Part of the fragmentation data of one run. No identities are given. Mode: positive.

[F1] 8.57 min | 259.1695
103.0772 7
132.0974 8
152.9683 8
165.0112 5
171.0710 9
177.0097 7
178.9132 5
180.1372 8
183.1762 5
189.0267 6
192.9984 8
198.9913 6
203.1565 6
211.0292 6
217.1118 7
217.1558 7
219.0427 6
220.9850 7
223.0400 6
228.1252 7
229.0752 6
234.0660 5
247.1038 9
249.1163 5
253.0423 7
257.2399 6
257.2671 5
259.1677 100

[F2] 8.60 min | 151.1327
91.0557 2
93.0645 1
96.0759 2
103.0550 2
104.0475 2
105.0684 6
106.0688 2
107.0735 4
108.9069 2
110.0094 1
118.0645 1
120.0792 9
121.0834 3
122.0620 2
122.0936 2
126.9629 2
132.0014 1
132.0802 1
134.0972 34
134.8704 1
135.1037 100
136.1066 12
137.0307 1
137.1088 2
139.0697 2
151.1298 19

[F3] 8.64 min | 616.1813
110.0323 7
133.0850 7
223.0191 8
240.1087 8
246.9347 8
286.0770 8
299.2038 7
337.1008 11
341.2037 7
344.2244 7
364.2125 8
411.9981 6
441.3074 7
441.4830 7
470.1123 8
495.9688 8
499.1444 7
499.9078 7
556.1631 9
557.1599 98
558.0485 7
558.1668 45
569.6926 7
570.1724 7
576.6540 7
583.2242 7
614.1948 13
616.1747 100

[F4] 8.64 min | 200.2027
102.0874 7
114.9544 5
122.9474 8
128.9506 6
133.9703 7
142.9762 6
155.0725 9
156.0828 7
156.9593 7
158.9703 7
160.9810 11
162.0590 9
168.0777 7
168.0961 4
169.0674 8
170.0002 8
175.0636 6
177.0793 9
178.0198 9
180.1478 8
181.9875 12
186.0865 9
187.1134 9
194.9885 8
195.1136 5
200.2003 100

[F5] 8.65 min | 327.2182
137.1332 12
157.0964 8
160.9436 11
189.0157 13
192.1808 10
193.0951 8
194.9357 10
204.0339 8
207.0325 9
212.9212 13
223.1023 9
225.0452 10
225.1193 15
240.1056 11
244.9766 15
245.1336 11
249.9870 6
267.0364 9
284.1515 6
286.2824 13
292.1136 12
297.0596 11
298.0930 13
299.0730 6
311.9217 8
314.0272 7
325.2563 8
327.2136 100

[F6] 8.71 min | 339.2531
165.0163 10
168.0803 13
183.9959 11
189.0223 21
190.0843 10
207.0313 22
208.0303 10
211.9437 13
217.1968 12
225.0358 12
229.1926 12
251.0108 10
256.0905 13
258.8752 11
262.1741 11
265.1374 10
269.0860 11
271.0320 12
281.1504 12
295.0459 10
298.2305 11
298.9974 12
301.2142 11
311.1174 10
320.0512 12
337.1067 19
337.2440 29
339.2499 100

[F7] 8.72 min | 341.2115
95.0816 9
109.0990 10
116.9926 9
130.0672 10
153.0618 9
163.0765 10
165.9815 11
187.1065 9
189.0258 15
192.0126 8
197.0589 11
197.9091 9
207.0305 16
209.9493 8
225.0392 22
253.1119 10
258.9072 11
278.9290 9
293.9363 11
299.1592 11
307.2681 10
317.0136 15
318.1067 11
332.1330 11
339.0910 15
339.1940 28
339.2493 100
339.3495 10

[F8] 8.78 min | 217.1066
97.9970 12
121.0659 24
131.0018 10
131.0861 8
132.0059 10
137.1449 10
144.0921 9
150.9761 9
155.9735 12
165.0573 10
166.0790 11
172.9529 5
173.8308 8
174.9215 11
174.9899 10
176.1238 10
181.9853 8
186.0777 12
197.1036 13
199.0811 9
217.1046 100

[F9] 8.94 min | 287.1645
92.0612 14
107.0488 9
107.0838 11
121.0965 9
131.0906 12
144.0563 9
150.1265 10
158.0483 9
183.0012 13
187.1108 9
191.9934 12
192.0871 9
206.1945 9
206.9983 12
207.0384 13
215.0173 9
223.0074 16
225.0418 10
227.1845 12
231.2158 9
233.0884 19
241.1060 13
247.0256 12
251.1780 10
253.9835 12
269.1925 12
270.1939 9
287.1644 100

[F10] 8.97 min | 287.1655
110.9759 8
118.9229 8
121.0987 8
145.0997 15
150.0532 9
155.0875 8
162.9394 8
164.1178 11
165.9765 9
171.0757 8
177.0203 8
178.9986 9
185.0931 9
185.1289 8
196.9193 8
197.0087 8
200.1525 9
204.9960 14
209.9379 8
230.9589 8
245.0309 9
261.2760 10
267.2220 8
269.1827 10
277.1472 8
285.2296 11
285.2751 12
287.1623 100

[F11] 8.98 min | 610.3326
133.0886 15
181.0251 12
204.0795 12
223.0936 12
228.0252 11
243.9387 12
311.2229 13
331.9591 13
343.2221 48
344.2246 11
364.2242 13
378.0876 12
401.1878 11
421.2475 100
422.2535 30
424.4808 13
458.0145 14
459.0432 11
484.3681 14
503.5413 13
508.5374 11
522.1994 11
523.1321 12
529.0388 12
558.7167 11
567.0550 14
571.1237 12
608.4061 12

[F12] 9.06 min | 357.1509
105.0342 8
173.0786 8
177.0441 9
178.9958 8
198.9099 9
219.0839 9
225.0448 8
231.0796 10
258.9969 9
259.9106 8
266.0975 10
271.9305 7
293.9466 7
294.1241 8
296.1652 9
296.8471 7
297.0526 8
301.1763 11
313.1761 11
323.1348 10
327.1288 7
331.2379 8
336.9781 8
337.9871 9
355.1581 9
355.1973 9
355.2782 16
357.1461 100

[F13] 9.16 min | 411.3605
120.0934 14
130.0871 38
132.0860 14
147.1132 15
179.9610 12
180.0865 14
192.0900 13
195.0415 14
243.1778 16
255.9601 12
263.9723 17
269.9389 16
323.2065 13
328.9456 13
333.1677 16
341.2297 13
349.3539 15
357.1112 12
358.9791 18
363.2525 15
379.6759 13
387.1554 14
388.1570 18
388.9847 14
389.2596 15
405.1559 12
409.1032 21
411.3563 100

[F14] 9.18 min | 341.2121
102.9217 6
110.9989 5
123.1153 6
146.0914 7
155.0825 5
173.1284 6
183.0281 9
184.0743 5
185.0663 7
185.1017 6
189.0211 8
194.9386 6
204.9364 5
207.0298 6
255.2918 6
257.0533 7
267.1277 5
279.7473 6
286.1613 8
295.1939 6
298.0381 7
301.2229 5
306.9787 6
317.0109 6
333.9236 6
339.0861 10
339.1964 10
341.2078 100

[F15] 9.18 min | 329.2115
97.0106 8
106.0852 11
127.9875 8
161.0877 6
171.1254 8
181.8105 13
187.0210 10
189.0185 12
203.0204 9
207.0355 8
222.8885 9
230.1216 15
249.9934 19
250.9415 8
251.9924 10
252.9885 7
270.0827 15
270.8781 9
278.0689 8
286.2758 10
289.1620 8
295.2173 12
304.0880 11
314.2079 8
322.0410 11
327.1881 21
327.2344 18
329.2071 100

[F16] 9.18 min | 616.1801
297.1798 12
299.1971 12
304.0498 10
313.1991 12
313.9991 12
315.9311 14
327.1936 12
353.9178 10
359.8920 12
373.0505 12
378.2307 14
400.1798 10
428.9699 14
454.1892 12
470.9673 13
477.9918 12
498.1498 34
501.0790 11
516.9146 12
535.6277 12
541.1829 16
552.1174 11
557.1617 84
557.3625 11
558.1650 37
570.8382 11
601.1332 13
616.1743 100

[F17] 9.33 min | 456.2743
140.0313 12
183.0982 13
199.1317 17
207.0327 12
267.1212 12
271.1501 10
279.2184 10
287.0273 11
293.1420 14
317.1776 15
321.9733 10
353.1545 12
356.0852 10
369.0217 13
388.1491 14
393.3143 10
400.1680 11
406.9083 12
426.4964 12
428.0802 11
432.9155 20
434.2374 11
435.2212 14
439.3116 10
453.2270 12
454.3462 13
454.7536 14
456.2681 100

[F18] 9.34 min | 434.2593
109.1004 10
163.0723 10
177.0866 8
181.0573 9
185.0802 8
195.9766 8
251.0835 10
252.0210 9
301.1489 8
339.8853 8
349.1569 8
352.9565 9
357.1979 8
359.9300 8
362.1232 9
365.1517 9
365.1783 8
366.1529 8
381.0655 9
387.1671 10
392.0249 12
396.8707 13
403.1716 9
405.1560 8
410.1924 9
421.1499 8
431.7496 8
434.2549 100

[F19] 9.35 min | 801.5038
156.0781 5
184.0738 5
186.0806 4
287.1421 5
293.9878 4
307.9246 6
343.0332 5
366.1373 5
369.2436 5
457.2569 4
465.2109 4
477.9772 6
483.4883 4
503.3093 5
512.3370 4
516.5123 5
547.0139 4
563.0342 6
601.1727 6
602.0367 4
628.1353 5
630.8766 5
720.0714 5
721.9631 4
734.0125 4
754.2562 5
780.0634 4
801.4946 100

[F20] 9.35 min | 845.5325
162.0491 80
177.1131 57
224.1608 63
313.2627 52
325.1451 57
384.8003 58
496.0536 65
554.8943 51
555.4805 75
556.1608 62
571.3951 68
611.0256 51
622.0118 54
643.9999 50
655.5670 73
671.1902 51
674.0445 50
685.1782 56
689.5715 100
749.9554 52
753.3601 61
757.4638 57
764.9188 61
775.0302 56
800.4890 74
820.4488 79
842.3228 60
843.0276 51

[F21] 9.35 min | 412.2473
110.9738 11
151.0374 12
155.0727 10
165.0012 12
195.0471 9
197.9848 12
198.9856 12
214.1167 10
217.0885 10
224.1992 10
233.1203 14
250.2139 10
271.1207 10
277.2135 9
277.9131 14
285.2407 26
299.2008 14
301.1487 10
323.2234 12
336.2350 9
354.2701 14
354.6560 11
355.1884 9
366.9146 9
369.1595 11
369.7830 10
409.7234 10
412.2426 100

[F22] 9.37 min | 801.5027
104.1083 7
184.0744 12
222.0130 5
265.2575 7
318.9736 6
411.8733 5
433.9348 8
485.0429 6
497.9657 7
518.1689 6
529.0756 5
598.8619 6
607.7682 5
632.9075 5
664.3759 5
668.4500 8
679.0500 5
681.4740 6
693.1334 5
711.2813 5
713.4445 8
725.0089 6
725.7003 6
726.2847 6
727.0948 7
782.1157 5
799.4115 7
801.4979 100

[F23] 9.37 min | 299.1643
120.9345 7
126.0519 7
133.1034 8
135.1202 8
137.1263 8
145.1045 7
147.0693 7
148.9971 8
161.0953 8
162.0744 7
167.0835 8
167.9180 7
179.1131 11
210.9570 8
226.9987 8
229.1235 8
239.9024 9
255.0684 8
257.1492 7
257.2442 10
258.2790 17
261.1313 8
267.0953 7
275.0210 8
275.2653 8
281.1921 12
283.0525 8
299.1625 100

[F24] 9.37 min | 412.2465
135.1132 8
209.1169 8
215.0933 10
223.0074 10
224.9882 10
261.1249 8
285.2412 38
286.2500 10
290.2665 8
303.8452 7
312.8155 8
325.2312 8
325.9602 7
337.1683 9
337.9727 8
340.9795 10
370.2423 7
371.2655 18
379.2379 10
380.1220 14
387.1814 7
388.1671 8
389.2125 12
390.9065 9
395.9791 8
397.2672 8
409.7410 12
412.2423 100

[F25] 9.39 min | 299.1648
115.0527 10
136.9306 11
139.1426 8
142.0782 9
160.0337 8
163.1555 9
165.0216 10
173.0447 15
199.0700 8
200.1047 13
225.1315 10
229.9195 10
240.1028 12
252.8019 8
257.2491 18
258.1107 9
258.2466 8
258.2788 52
259.2788 18
261.1176 21
263.0742 10
266.1853 8
267.2677 9
279.0788 12
280.2303 8
282.1864 8
283.2008 10
299.1621 100

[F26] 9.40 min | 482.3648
104.1064 30
121.0987 12
124.9972 10
180.9582 11
184.0706 25
207.0299 14
231.0011 11
249.9936 14
255.8647 12
257.2481 11
270.9142 11
307.0033 10
313.2734 26
324.1339 13
330.2102 11
339.2874 26
340.2951 12
385.0071 12
412.1924 10
414.9486 16
415.9871 12
431.0915 11
440.7478 11
462.2909 19
463.3112 17
480.3051 14
480.3418 13
482.3592 100

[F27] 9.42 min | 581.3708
155.0727 3
183.0956 3
235.0873 3
250.1667 3
289.1770 3
292.9820 3
313.1782 3
313.2028 3
319.2225 3
341.2111 4
354.7984 4
363.9585 4
405.1079 4
411.9824 3
441.5003 3
462.2752 3
465.5457 4
469.2373 3
491.0046 3
494.5300 5
496.0092 5
506.3141 4
521.4222 4
521.4995 4
564.3099 3
578.4335 4
579.1038 3
581.3647 100

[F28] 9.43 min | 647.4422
166.0202 11
175.1217 12
177.1025 11
178.1104 11
226.9477 10
259.8787 13
265.1765 10
286.0706 10
290.8907 11
299.1836 10
323.1919 11
324.1984 16
325.2151 10
330.9013 15
345.2336 12
347.2258 14
373.9161 10
417.8564 11
441.2620 11
446.1331 10
505.1236 11
581.3625 12
588.1569 10
593.9580 10
594.6615 12
644.0084 100
645.0105 17
647.4408 18

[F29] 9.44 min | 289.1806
105.0648 10
118.9272 10
129.0638 9
131.0861 9
133.1058 8
134.1019 8
145.1021 9
155.0528 8
165.0727 9
174.1065 9
186.0778 9
188.9967 8
190.9827 8
191.0102 8
193.1948 9
193.9951 8
199.1372 9
206.9897 8
207.0871 8
221.0561 8
239.1015 8
263.9819 9
265.0047 8
268.0327 11
287.2028 9
287.2432 9
287.3099 18
289.1788 100

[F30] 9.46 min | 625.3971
125.9893 3
206.9668 3
245.9364 2
247.9302 3
250.9194 3
289.9405 3
309.9602 2
310.0045 2
311.9488 3
321.2451 2
329.9598 2
331.9565 6
351.9578 4
373.9618 4
393.9715 6
394.9754 3
413.9801 2
414.9697 2
415.9718 3
455.9841 4
475.9901 6
477.9892 5
540.0018 12
541.0085 6
558.0141 5
622.0283 100
623.0316 40
625.3903 21

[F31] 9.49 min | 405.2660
101.9488 7
171.1049 8
172.0826 5
184.0650 11
197.1232 10
206.8810 6
227.1785 6
231.0131 6
257.0278 8
264.2697 6
271.2484 6
279.2217 5
279.8872 5
292.1274 6
293.1339 12
295.1949 7
325.2060 7
326.2188 5
337.1133 6
342.9814 6
346.0363 7
359.1336 6
369.3505 6
371.1005 6
380.1878 5
391.9577 7
397.1877 7
405.2610 100

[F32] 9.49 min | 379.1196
105.0317 64
107.0385 17
117.0702 19
145.0997 17
163.0751 100
164.0830 22
189.0213 20
207.0332 18
214.9794 24
238.1116 21
252.9759 25
278.8795 22
289.1079 18
294.8891 24
295.1899 17
298.1104 18
299.1352 21
313.1111 18
313.2062 24
317.1953 17
321.2666 22
331.2126 31
333.2476 28
339.0924 34
343.2579 18
344.9930 26
377.2135 18
377.2676 22

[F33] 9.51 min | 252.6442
105.0648 18
118.9205 64
119.0010 23
136.9306 100
154.9388 76
156.9320 23
157.0716 22
161.9806 19
164.8554 20
166.1304 21
169.0605 21
172.9497 57
187.0700 28
190.9607 20
191.1093 18
191.1830 22
195.0387 19
199.1121 21
212.9493 20
213.2206 23
215.9288 20
216.0897 23
225.1404 20
231.0676 21
232.0609 20
232.9288 21
233.1384 24
243.0381 19

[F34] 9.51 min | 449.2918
119.0857 90
127.0347 65
135.0072 82
142.0782 100
199.0896 71
236.0616 62
238.0717 88
255.0026 82
283.1730 74
306.9474 99
310.3067 87
337.1609 60
337.1974 79
347.1552 65
350.9775 100
356.1378 81
365.4254 69
371.1619 75
380.1900 76
402.1131 69
404.3271 69
405.1518 63
410.1947 69
419.1753 65
419.2120 60
424.9442 60
425.1991 68
427.2242 79

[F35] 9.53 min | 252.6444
102.9236 11
118.9205 52
123.1197 10
136.1236 12
136.9310 100
141.0221 9
149.1307 10
151.0495 15
154.9419 43
161.9607 11
169.9121 13
172.9531 23
173.0524 10
177.0388 12
189.0234 25
196.9444 9
207.0369 10
207.9155 11
210.9685 9
211.9756 10
212.9445 9
229.0872 10
231.0614 12
232.0941 13
235.0292 9
236.0678 12
240.9332 10
251.1275 14

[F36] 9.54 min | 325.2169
118.9250 5
136.9289 11
148.0705 4
153.1628 5
154.9424 9
167.1013 5
172.9503 6
175.1505 4
210.9588 5
213.0432 5
221.0057 5
246.1942 5
267.2769 4
272.8731 4
274.8525 4
281.9151 4
283.0858 4
285.2838 5
289.9409 4
291.2165 4
292.1648 5
295.1146 5
296.9397 4
302.0300 4
306.2120 4
323.1981 6
323.2457 5
325.2137 100

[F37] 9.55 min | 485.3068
110.9779 14
118.9206 12
120.9614 22
160.9967 14
163.0816 12
176.9938 18
210.9598 12
219.2076 11
313.2712 100
314.2750 17
346.7991 12
363.2561 12
365.2998 41
412.7665 12
425.5226 14
427.1025 15
427.2594 24
428.2653 12
443.2214 23
445.2708 81
446.2083 14
449.2654 15
461.2342 53
463.7779 23
464.2966 12
467.2709 19
479.2543 15
485.3011 31

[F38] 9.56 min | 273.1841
107.0837 24
118.9203 44
133.0644 20
136.9315 100
137.9337 26
138.9336 25
140.9252 23
154.9400 58
161.9628 21
162.9408 23
168.9587 19
172.9526 20
176.9319 21
179.0011 24
179.1369 19
185.1315 20
192.9597 19
205.1185 20
207.0251 58
208.0389 24
209.9262 18
215.0931 20
235.0322 24
246.9880 24
253.1436 25
254.1452 26
257.1937 39
269.0305 22

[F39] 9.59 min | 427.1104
105.0337 28
133.0117 6
160.9883 14
161.9932 9
163.0746 8
164.0774 7
178.9996 19
184.0770 6
190.0816 7
194.9720 6
195.0859 8
198.0127 7
215.0260 6
264.2697 6
277.0742 12
296.0967 7
310.1880 7
313.2730 7
323.0668 7
327.2152 8
328.0761 7
331.2197 7
365.1275 8
377.0395 6
382.0943 6
405.2158 7
425.2190 7
427.1066 100

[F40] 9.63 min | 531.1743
105.0321 20
132.9887 9
149.1405 9
160.9911 20
163.0759 32
179.0010 14
189.0218 19
190.9442 9
195.0304 11
201.0771 9
202.0801 9
207.0287 14
219.0310 8
219.1753 10
222.9985 8
295.0806 8
295.2173 8
296.0968 8
313.0481 8
362.1287 100
363.1198 10
365.1450 13
366.1561 11
446.0573 9
499.5167 11
501.5693 9
504.1296 18
521.1375 16

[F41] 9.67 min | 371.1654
143.0619 11
159.0105 13
163.0753 12
189.9609 13
222.0187 11
222.9657 13
228.1993 13
272.0027 11
274.0513 11
289.9782 11
300.1169 15
316.9896 13
318.9840 14
328.8624 22
328.9923 12
330.9915 11
331.3936 11
335.2523 12
335.2935 13
336.3142 14
339.0050 13
347.1476 14
349.0116 19
352.0893 11
353.9627 11
358.0180 12
369.1469 12
371.1603 100

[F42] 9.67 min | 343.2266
91.0538 1
105.0332 44
106.0367 3
123.0446 1
163.0750 100
163.1200 1
164.0774 11
251.0171 1
264.1306 1
291.0467 1
305.2168 1
320.1367 1
321.1987 1
325.1484 1
331.2088 1
341.1299 1
341.2101 3
343.2238 7

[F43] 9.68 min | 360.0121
105.0336 34
163.0748 100
164.0807 9
178.9985 17
179.1396 9
195.1054 10
201.0205 10
209.0650 13
215.0173 10
221.1241 11
224.9642 11
249.0974 11
272.0847 10
286.0435 10
287.0069 12
299.2384 10
301.1085 10
304.0983 11
311.1035 11
313.0899 12
321.1829 17
322.1339 13
322.1717 10
323.1920 11
326.9056 11
332.1403 12
342.1704 10
345.6697 10

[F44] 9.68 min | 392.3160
161.0725 89
162.0971 65
184.9853 72
191.9795 62
197.0086 71
211.0379 75
226.9865 65
230.1336 68
237.1176 62
243.0629 63
245.0495 84
286.0872 66
313.9427 70
320.9919 66
325.2130 59
336.9561 71
339.2285 78
349.0035 92
349.1741 100
351.1787 96
352.2238 61
353.1432 75
361.9790 66
365.1209 77
367.1872 71
371.2499 95
372.7392 61
390.1776 77

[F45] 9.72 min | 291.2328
91.0500 50
95.0855 46
105.0689 100
121.0636 48
121.0986 62
134.1041 51
136.9306 53
140.9631 46
145.1025 44
147.8962 50
179.0020 56
183.0119 50
190.9882 60
195.1360 52
201.1673 54
202.0009 46
246.2036 50
247.1163 44
250.9919 53
254.9676 54
255.0439 45
255.9632 50
256.2148 50
257.2256 46
268.0359 51
275.1958 53
275.2321 47
289.2112 91

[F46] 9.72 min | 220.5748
93.0031 10
105.0331 60
106.0372 12
107.0340 11
114.9843 10
140.9725 11
157.0666 13
159.0783 8
160.0613 11
160.9898 100
161.0927 11
163.0750 37
179.0016 55
180.0052 12
181.1161 10
182.9985 9
183.9528 11
184.0743 11
190.0158 10
197.0124 36
198.0155 8
200.0651 17
209.0630 26
214.9793 10
215.0224 29
217.0532 9
218.0659 10
219.0280 10

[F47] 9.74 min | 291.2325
105.0343 40
105.0689 38
112.9194 46
119.0814 35
124.0445 46
145.1021 34
149.1016 43
149.1283 37
154.9364 37
169.0986 42
178.0147 36
188.9912 48
191.1973 40
204.1905 41
205.1585 100
206.0974 43
206.9858 51
215.1370 37
231.1826 44
235.1788 54
247.0569 49
249.1824 39
252.0157 49
255.9283 40
271.1697 37
271.2048 65
273.1660 42
289.2121 51

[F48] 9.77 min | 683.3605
78.8789 2
167.9748 2
243.1003 2
292.8765 2
303.1935 2
338.1082 2
339.1960 3
339.7203 2
341.2084 100
342.1161 2
342.2093 18
342.9012 2
343.2246 3
344.2222 3
359.2265 2
363.0632 2
363.3059 2
365.1351 80
365.2161 2
366.1395 20
367.1406 2
376.9437 2
381.9480 2
485.9684 2
498.8323 2
599.8074 2
616.0439 3
637.2863 2

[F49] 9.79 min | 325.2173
123.1132 16
125.9894 13
196.0881 12
221.0090 12
248.0685 12
250.9449 15
254.0503 11
257.1412 12
257.8711 14
262.0005 12
267.2060 15
268.1763 12
269.2235 17
276.1576 17
277.0944 12
279.0391 12
284.2962 12
286.1650 16
286.2862 18
287.1894 12
289.0067 14
291.1727 16
299.1871 11
302.1514 13
321.2027 13
322.0343 11
323.1942 20
325.2132 100

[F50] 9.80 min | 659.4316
154.9365 11
252.0811 12
307.9736 10
327.2330 11
337.0932 11
341.2061 100
342.2092 26
342.3407 14
359.2056 13
359.9490 14
365.1337 38
366.1374 22
370.8440 14
377.2293 12
425.1494 12
447.1595 11
447.9216 10
487.5491 18
496.5015 15
511.2477 11
602.4520 12
616.1664 19
616.2242 14
616.7852 11
620.0346 11
656.1534 11
656.4185 11
657.3111 11

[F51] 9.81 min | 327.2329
93.0722 3
117.0745 2
129.0751 3
137.0106 3
143.0858 3
145.1237 3
153.0989 3
158.9052 2
165.0088 3
202.1283 3
207.0312 3
239.1324 2
240.1490 3
242.1331 3
251.8883 3
257.1492 3
259.1252 2
265.8997 3
269.0079 3
269.2270 2
275.1497 3
285.2835 3
286.2846 3
287.1656 3
304.1887 4
315.0793 2
325.2121 14
327.2291 100

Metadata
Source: Actinomyces meyeri
Mass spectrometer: maXis
Material: biofilm extract
Data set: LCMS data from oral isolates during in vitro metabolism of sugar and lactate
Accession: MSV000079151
